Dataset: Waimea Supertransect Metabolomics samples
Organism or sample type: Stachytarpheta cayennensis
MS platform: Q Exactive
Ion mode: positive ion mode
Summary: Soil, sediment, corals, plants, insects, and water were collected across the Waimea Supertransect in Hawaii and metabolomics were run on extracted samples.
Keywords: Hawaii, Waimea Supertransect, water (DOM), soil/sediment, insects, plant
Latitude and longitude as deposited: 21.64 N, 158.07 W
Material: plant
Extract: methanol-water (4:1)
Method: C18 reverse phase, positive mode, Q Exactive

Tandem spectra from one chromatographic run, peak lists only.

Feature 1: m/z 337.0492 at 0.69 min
#peak_mz;intensity
82.9456;14
221.0512;6
231.0351;7
245.0509;18
247.0664;9
261.0456;8
265.0773;6
277.0894;100
279.0950;8
309.0667;10

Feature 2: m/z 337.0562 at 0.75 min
#peak_mz;intensity
82.9455;16
155.0189;9
203.0404;9
221.0505;8
231.0350;8
245.0506;27
247.0664;13
261.0451;11
277.0894;100
309.0665;14

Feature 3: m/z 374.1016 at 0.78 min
#peak_mz;intensity
126.0254;20
127.0327;82
184.0903;99
185.0981;84
186.1063;94
209.0381;50
227.0501;16
271.0382;38
330.1114;100
374.1009;52

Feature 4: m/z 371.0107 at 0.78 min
#peak_mz;intensity
80.9485;17
82.9456;4
172.9832;6
177.0011;21
196.8645;3
226.9553;3
242.9883;3
283.0397;12
313.0506;100
335.0355;25

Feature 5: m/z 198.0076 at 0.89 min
#peak_mz;intensity
95.0609;8
108.0118;15
110.9759;4
128.9861;4
146.9966;2
152.0378;100
154.1341;4
156.9809;10
174.9916;43
193.0022;18

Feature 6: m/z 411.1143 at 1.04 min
#peak_mz;intensity
104.9927;4
117.9880;8
261.0609;6
263.0773;9
273.0622;11
275.0710;5
291.0715;33
303.0719;6
321.0820;10
411.1141;100

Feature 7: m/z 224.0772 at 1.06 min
#peak_mz;intensity
92.9833;100
113.9641;7
119.0162;13
137.9644;9
141.9584;8
143.0341;21
155.9749;18
165.0039;33
177.9562;9
200.9726;20

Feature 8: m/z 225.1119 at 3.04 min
#peak_mz;intensity
79.0549;35
81.0706;24
95.0861;35
105.0703;100
107.0496;55
123.0807;43
129.0549;30
133.0648;18
151.0754;35
225.1107;52

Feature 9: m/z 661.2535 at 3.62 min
#peak_mz;intensity
104.1075;15
184.0741;12
201.0382;7
360.0792;6
415.1571;15
420.4689;6
469.8074;6
623.2679;25
625.2808;56
661.2536;100

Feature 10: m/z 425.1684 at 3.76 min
#peak_mz;intensity
207.0630;5
233.1149;11
303.1204;9
371.1830;6
389.1935;100
425.1702;45

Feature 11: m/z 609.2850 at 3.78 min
#peak_mz;intensity
157.0472;5
184.0343;5
185.0421;18
201.0369;10
275.0736;5
331.0998;12
345.1154;5
359.1310;6
399.1626;5
609.2883;100

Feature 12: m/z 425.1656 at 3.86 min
#peak_mz;intensity
184.0739;3
190.0600;4
207.0628;11
220.9352;4
233.1152;6
303.1204;73
371.1822;12
387.1782;5
389.1932;100
425.1706;82

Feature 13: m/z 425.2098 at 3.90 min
#peak_mz;intensity
195.1180;6
233.1140;9
247.1306;7
297.1868;7
303.1203;36
305.1364;6
333.1622;8
371.1817;15
387.1798;8
389.1931;100

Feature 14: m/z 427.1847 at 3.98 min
#peak_mz;intensity
165.0527;15
184.0739;17
235.1310;11
249.1469;10
371.1823;9
373.1991;29
389.1951;48
391.2083;100
409.1692;7
427.1845;76

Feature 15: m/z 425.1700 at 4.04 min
#peak_mz;intensity
99.0810;5
165.0534;7
233.1151;14
247.1301;12
303.1219;9
305.1358;26
371.1831;16
387.1773;15
389.1932;100
425.1687;86

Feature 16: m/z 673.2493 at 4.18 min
#peak_mz;intensity
115.0368;8
184.0733;9
333.1667;8
341.0518;11
341.1721;72
351.1773;10
393.2035;47
411.2140;66
429.2251;100
567.1863;12

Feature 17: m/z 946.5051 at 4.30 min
#peak_mz;intensity
86.0970;70
146.9822;10
184.0735;20
413.2298;16
415.2451;19
537.2184;8
596.2942;8
763.4387;100
887.4301;31
946.5060;23

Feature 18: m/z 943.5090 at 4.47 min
#peak_mz;intensity
86.0970;13
124.9506;2
124.9997;5
184.0735;100
185.0769;11
286.9211;2
560.8057;3
577.5728;3
902.0521;3
943.5080;12

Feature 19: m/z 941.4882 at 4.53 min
#peak_mz;intensity
86.0969;8
87.1004;5
125.0006;7
184.0735;100
185.0770;11
243.0831;4
301.0911;6
591.2741;5
743.3845;4
941.4869;19

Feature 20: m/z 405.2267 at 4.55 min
#peak_mz;intensity
222.0877;2
239.0893;6
275.0975;2
328.0141;4
355.1583;6
365.7369;2
369.1685;10
373.1694;3
405.2250;100

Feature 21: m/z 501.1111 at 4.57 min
#peak_mz;intensity
184.0740;12
191.0682;22
337.1775;27
355.1876;100
373.1987;52
420.1748;6
445.0159;6
497.1465;6
501.1119;16

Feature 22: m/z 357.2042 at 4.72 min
#peak_mz;intensity
90.9773;26
144.1363;4
182.0065;3
220.9347;26
261.1453;4
279.1563;5
288.9216;7
339.1930;60
357.2010;100

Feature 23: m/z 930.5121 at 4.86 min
#peak_mz;intensity
86.0970;72
146.9822;8
184.0732;44
231.0999;8
415.2468;12
434.9536;6
581.3082;10
747.4445;100
871.4374;27
930.5081;18

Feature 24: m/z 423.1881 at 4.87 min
#peak_mz;intensity
184.0717;4
204.1122;6
205.0820;5
301.1393;5
301.1754;11
369.2000;3
385.2320;4
387.2120;100
387.2513;10
423.1870;40

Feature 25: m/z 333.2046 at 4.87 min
#peak_mz;intensity
79.0549;24
81.0705;19
91.0549;29
93.0702;26
105.0702;26
121.0651;49
129.0703;20
131.0856;24
315.1958;22
333.2033;100

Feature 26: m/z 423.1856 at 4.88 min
#peak_mz;intensity
90.9773;8
184.0735;9
204.1128;6
205.0837;7
301.1435;9
301.1784;20
385.2365;10
387.2137;100
387.2534;47
423.1822;28

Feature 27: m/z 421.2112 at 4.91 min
#peak_mz;intensity
80.9484;3
90.9771;2
184.0741;2
204.1127;12
299.1613;14
367.2246;6
383.2201;4
385.2353;100
421.2134;27

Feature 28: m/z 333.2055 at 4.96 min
#peak_mz;intensity
79.0549;63
81.0705;74
91.0548;77
93.0705;78
105.0703;70
117.0703;82
129.0703;89
131.0858;100
143.0857;70
333.2036;86

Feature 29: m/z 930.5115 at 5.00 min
#peak_mz;intensity
86.0971;77
146.9819;14
184.0736;15
206.1285;10
397.2375;9
415.2452;33
581.3065;10
747.4443;100
871.4355;26
930.5073;20

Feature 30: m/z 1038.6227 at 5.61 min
#peak_mz;intensity
81.0703;5
95.0862;7
173.0812;6
175.1122;5
295.1693;8
313.1800;5
313.2736;100
411.3102;14
625.4495;12
643.4544;6

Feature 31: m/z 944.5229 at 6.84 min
#peak_mz;intensity
86.0971;59
146.9822;12
184.0739;13
257.9359;5
605.5136;4
610.0675;5
693.4701;100
817.4601;31
839.4475;5
876.5358;42

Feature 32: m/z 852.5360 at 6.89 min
#peak_mz;intensity
86.0970;40
125.0003;2
146.9819;11
184.0735;20
231.0999;2
669.4705;100
793.4615;30
852.5369;14

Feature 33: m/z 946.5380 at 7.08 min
#peak_mz;intensity
86.0970;59
146.9815;12
174.9810;8
184.0736;15
313.2754;11
695.4844;100
776.7126;8
819.4810;35
878.5512;56
931.6151;8

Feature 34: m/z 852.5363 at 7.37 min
#peak_mz;intensity
86.0970;44
124.9998;4
136.0761;3
146.9818;9
184.0733;74
357.2080;3
407.3278;3
669.4697;100
793.4605;42
852.5357;19

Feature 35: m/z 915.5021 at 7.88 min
#peak_mz;intensity
213.0502;32
259.0786;68
299.0713;100
377.1698;34
395.1807;51
427.1573;47
497.3083;51
537.3002;38
591.2783;57
847.5178;97

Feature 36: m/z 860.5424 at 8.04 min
#peak_mz;intensity
86.0970;15
125.0001;6
184.0734;100
313.2738;10
842.5340;2

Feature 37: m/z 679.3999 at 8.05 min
#peak_mz;intensity
91.9520;5
109.9712;4
184.0742;14
205.0836;6
313.2749;5
423.1611;8
497.3091;29
550.0381;5
580.0004;4
679.4015;100

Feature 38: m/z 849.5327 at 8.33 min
#peak_mz;intensity
95.0860;6
184.0738;7
243.0853;7
243.8650;5
301.0896;6
323.0006;5
357.2042;5
497.3122;22
593.2846;11
849.5350;100

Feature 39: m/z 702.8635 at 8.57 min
#peak_mz;intensity
90.9772;39
158.9640;51
226.9514;100
251.1046;2
294.9383;3
362.9258;17
411.9168;2
430.9140;4
536.8575;2

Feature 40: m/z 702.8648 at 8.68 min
#peak_mz;intensity
90.9772;40
158.9642;54
226.9515;100
294.9399;5
362.9261;16
430.9149;4

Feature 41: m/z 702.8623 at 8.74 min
#peak_mz;intensity
90.9771;40
158.9642;48
226.9514;100
294.9399;4
362.9260;16
430.9131;5

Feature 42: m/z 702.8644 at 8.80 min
#peak_mz;intensity
90.9772;41
158.9641;49
226.9515;100
294.9373;4
362.9263;16
430.9130;3

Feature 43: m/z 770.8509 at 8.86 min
#peak_mz;intensity
78.9810;2
90.9771;38
104.9968;2
122.0362;3
139.9346;3
158.9642;44
226.9516;100
362.9253;23
430.9126;10

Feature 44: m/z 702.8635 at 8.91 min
#peak_mz;intensity
90.9772;33
158.9641;45
226.9514;100
294.9395;4
362.9263;16
430.9140;3

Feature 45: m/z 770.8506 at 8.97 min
#peak_mz;intensity
90.9772;37
158.9641;47
226.9514;100
259.8481;2
294.9405;4
347.3850;2
362.9261;21
430.9132;8
556.2963;2
721.7295;2

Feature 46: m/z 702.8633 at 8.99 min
#peak_mz;intensity
90.9772;38
158.9641;50
226.9515;100
294.9416;3
362.9264;18
430.9157;6

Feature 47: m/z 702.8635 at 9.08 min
#peak_mz;intensity
90.9772;38
158.9641;51
226.9515;100
294.9398;4
362.9270;18
430.9146;7

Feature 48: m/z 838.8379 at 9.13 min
#peak_mz;intensity
90.9772;36
91.9466;3
158.9641;49
184.0733;14
226.9516;100
294.9395;3
362.9267;23
383.9183;2
430.9148;17
498.8998;4

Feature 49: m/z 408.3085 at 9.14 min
#peak_mz;intensity
81.0192;86
94.0269;39
136.0734;13
150.0891;17
164.1048;19
178.1201;19
206.1518;18
221.1749;31
250.1777;100
266.1726;15

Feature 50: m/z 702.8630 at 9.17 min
#peak_mz;intensity
90.9772;37
158.9641;48
226.9514;100
294.9383;4
362.9257;16
430.9141;3

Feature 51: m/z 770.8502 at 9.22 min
#peak_mz;intensity
90.9772;35
158.9641;45
184.0739;3
226.9515;100
294.9395;2
362.9265;18
430.9143;10
502.1416;2

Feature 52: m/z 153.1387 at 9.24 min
#peak_mz;intensity
79.9973;1
89.0026;12
98.0078;3
101.0120;2
112.0182;2
115.9642;1
117.9599;4
135.9705;2
140.9761;1
153.1387;100

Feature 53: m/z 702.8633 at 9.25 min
#peak_mz;intensity
90.9772;41
158.9641;55
226.9515;100
294.9371;5
362.9264;17
430.9113;5

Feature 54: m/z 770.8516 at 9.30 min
#peak_mz;intensity
90.9772;31
158.9642;46
226.9516;100
294.9377;2
362.9257;17
430.9135;11

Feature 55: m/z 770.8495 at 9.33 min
#peak_mz;intensity
90.9772;31
158.9642;48
226.9515;100
294.9399;4
362.9264;18
430.9134;7

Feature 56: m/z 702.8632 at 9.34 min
#peak_mz;intensity
90.9772;37
158.9641;52
226.9515;100
294.9378;4
362.9258;17
430.9128;4

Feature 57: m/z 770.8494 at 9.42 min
#peak_mz;intensity
90.9772;36
158.9642;42
226.9516;100
294.9398;5
362.9259;21
430.9141;12

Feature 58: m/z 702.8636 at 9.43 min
#peak_mz;intensity
90.9772;40
158.9642;51
226.9515;100
294.9391;5
362.9258;17
430.9150;5

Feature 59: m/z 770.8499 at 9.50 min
#peak_mz;intensity
90.9772;36
158.9641;45
226.9515;100
294.9411;3
362.9261;19
430.9136;9

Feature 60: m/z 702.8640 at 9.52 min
#peak_mz;intensity
90.9772;36
158.9642;47
226.9515;100
294.9385;4
362.9257;17
430.9136;4
